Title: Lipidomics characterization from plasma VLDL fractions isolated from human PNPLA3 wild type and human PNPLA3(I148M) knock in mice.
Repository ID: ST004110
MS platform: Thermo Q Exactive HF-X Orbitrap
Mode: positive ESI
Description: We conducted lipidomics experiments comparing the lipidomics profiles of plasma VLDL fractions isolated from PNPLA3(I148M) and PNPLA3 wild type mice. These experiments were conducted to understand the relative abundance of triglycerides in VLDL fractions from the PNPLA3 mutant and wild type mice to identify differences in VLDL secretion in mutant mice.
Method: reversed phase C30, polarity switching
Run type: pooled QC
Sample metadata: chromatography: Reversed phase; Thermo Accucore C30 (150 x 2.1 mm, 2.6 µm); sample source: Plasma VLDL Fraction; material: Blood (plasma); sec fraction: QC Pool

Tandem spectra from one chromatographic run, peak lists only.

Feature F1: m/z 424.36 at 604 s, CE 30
65.36 ... 41, 67.46 ... 42, 74.01 ... 38, 78.67 ... 39, 82.84 ... 36, 87.60 ... 40, 130.53 ... 37, 148.78 ... 39, 183.84 ... 43, 225.42 ... 100, 226.69 ... 41, 281.52 ... 39, 284.81 ... 36, 344.12 ... 41

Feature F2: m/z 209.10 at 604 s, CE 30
58.70 ... 76, 63.38 ... 73, 63.45 ... 87, 66.00 ... 89, 66.40 ... 73, 68.66 ... 100, 68.68 ... 93, 68.70 ... 78, 86.87 ... 78, 112.82 ... 74, 119.29 ... 79, 150.86 ... 79, 157.03 ... 83, 191.81 ... 88

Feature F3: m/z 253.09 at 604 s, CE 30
62.59 ... 18, 63.94 ... 16, 71.06 ... 18, 85.52 ... 16, 115.98 ... 17, 222.11 ... 100

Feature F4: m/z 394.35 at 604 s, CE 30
65.38 ... 38, 68.08 ... 36, 68.08 ... 32, 68.09 ... 37, 77.19 ... 32, 77.24 ... 33, 77.25 ... 32, 93.56 ... 34, 102.16 ... 32, 143.68 ... 32, 222.63 ... 100, 258.87 ... 37, 279.89 ... 33, 301.49 ... 35

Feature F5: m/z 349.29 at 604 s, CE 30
60.09 ... 35, 60.34 ... 35, 73.91 ... 37, 97.11 ... 41, 102.10 ... 37, 148.27 ... 38, 148.55 ... 34, 156.44 ... 38, 164.11 ... 36, 189.96 ... 37, 204.91 ... 40, 225.58 ... 100, 289.85 ... 41, 325.48 ... 38

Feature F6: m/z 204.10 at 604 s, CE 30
51.90 ... 71, 62.22 ... 73, 62.82 ... 74, 65.35 ... 76, 73.97 ... 69, 77.24 ... 83, 77.41 ... 84, 87.29 ... 80, 88.30 ... 82, 102.10 ... 100, 124.26 ... 79, 157.30 ... 75, 197.17 ... 78

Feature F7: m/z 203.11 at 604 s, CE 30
55.48 ... 79, 57.16 ... 91, 60.35 ... 81, 63.35 ... 83, 65.29 ... 83, 65.30 ... 96, 73.77 ... 100, 73.86 ... 79, 73.90 ... 87, 76.23 ... 89, 80.55 ... 89, 83.64 ... 82, 156.54 ... 85, 199.75 ... 79

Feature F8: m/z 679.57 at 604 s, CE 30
50.33 ... 40, 51.14 ... 40, 56.21 ... 49, 62.74 ... 47, 62.82 ... 54, 65.28 ... 42, 84.50 ... 41, 97.19 ... 41, 115.26 ... 40, 225.30 ... 100, 304.06 ... 47, 354.28 ... 48, 404.20 ... 40, 617.05 ... 41

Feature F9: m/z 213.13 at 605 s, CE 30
52.57 ... 83, 56.40 ... 89, 65.24 ... 90, 70.87 ... 88, 73.80 ... 90, 80.26 ... 82, 85.87 ... 96, 101.05 ... 92, 102.10 ... 87, 118.62 ... 94, 161.91 ... 89, 164.89 ... 100, 169.50 ... 89, 183.59 ... 98

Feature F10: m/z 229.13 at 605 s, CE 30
51.34 ... 55, 52.29 ... 51, 56.12 ... 55, 63.38 ... 61, 63.41 ... 58, 68.62 ... 58, 71.57 ... 60, 75.46 ... 61, 77.86 ... 61, 111.95 ... 67, 156.06 ... 59, 163.42 ... 56, 222.90 ... 62, 224.83 ... 100

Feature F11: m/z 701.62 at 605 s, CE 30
50.05 ... 28, 55.47 ... 29, 60.40 ... 29, 62.90 ... 33, 63.49 ... 29, 68.09 ... 33, 68.14 ... 30, 77.33 ... 32, 84.31 ... 31, 152.05 ... 29, 224.07 ... 100, 230.31 ... 29, 472.91 ... 31, 603.20 ... 29

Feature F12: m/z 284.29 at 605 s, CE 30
65.40 ... 32, 65.43 ... 29, 73.77 ... 32, 74.10 ... 31, 75.09 ... 31, 89.55 ... 28, 108.70 ... 27, 125.85 ... 28, 172.76 ... 31, 176.50 ... 29, 221.59 ... 59, 221.60 ... 100, 231.35 ... 31, 242.11 ... 28
